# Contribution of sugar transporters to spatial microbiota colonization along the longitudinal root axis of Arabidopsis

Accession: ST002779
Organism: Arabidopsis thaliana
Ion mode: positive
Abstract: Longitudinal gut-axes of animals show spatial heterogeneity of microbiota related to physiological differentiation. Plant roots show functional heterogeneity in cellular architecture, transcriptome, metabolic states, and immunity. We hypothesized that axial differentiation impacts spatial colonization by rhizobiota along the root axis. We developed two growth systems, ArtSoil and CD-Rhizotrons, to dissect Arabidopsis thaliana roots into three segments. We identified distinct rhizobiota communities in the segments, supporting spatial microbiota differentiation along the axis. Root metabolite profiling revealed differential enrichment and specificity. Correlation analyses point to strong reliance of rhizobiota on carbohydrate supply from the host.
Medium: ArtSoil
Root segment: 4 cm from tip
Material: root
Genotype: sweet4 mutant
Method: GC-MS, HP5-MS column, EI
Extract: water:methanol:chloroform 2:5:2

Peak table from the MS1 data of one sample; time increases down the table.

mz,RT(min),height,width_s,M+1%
295.0,17.69,2.0e3,2,-
159.0,17.69,1.7e3,2,-
245.0,17.72,2.3e3,2,-
319.1,17.72,1.8e3,2,-
203.1,17.77,3.0e3,1,-
355.2,17.79,1.8e3,2,36
204.1,17.80,7.5e3,4,-
203.1,17.82,2.4e3,4,-
315.1,17.82,1.5e4,2,30
459.1,17.82,2.1e3,2,31
217.1,17.83,1.3e4,4,-
299.1,17.83,1.5e4,2,26
314.1,17.83,2.1e3,3,-
331.1,17.83,1.8e3,2,-
357.1,17.84,4.1e3,2,37
160.0,17.84,3.0e3,2,-
157.0,17.84,2.7e3,2,-
116.0,17.84,1.7e3,4,-
387.1,17.84,1.0e4,2,33
247.1,17.84,4.8e3,2,20
129.0,17.84,4.5e3,3,-
161.0,17.84,1.9e3,2,-
219.0,17.91,2.0e3,2,-
217.1,17.91,1.5e4,3,-
160.1,17.91,8.7e3,2,-
331.1,17.91,3.8e3,2,-
130.0,17.91,3.2e3,2,-
116.0,17.91,3.0e3,2,-
186.0,17.91,2.6e3,2,-
205.0,17.91,2.6e3,3,-
230.0,17.91,2.4e3,2,-
231.0,17.91,2.4e3,2,-
211.0,17.91,2.3e3,2,-
89.0,17.91,2.1e3,3,-
332.1,17.91,1.9e3,2,-
225.0,17.91,1.9e3,2,-
143.0,17.91,1.7e3,2,-
247.1,17.92,1.4e4,2,25
315.1,17.92,1.0e4,2,33
357.1,17.92,1.0e4,2,28
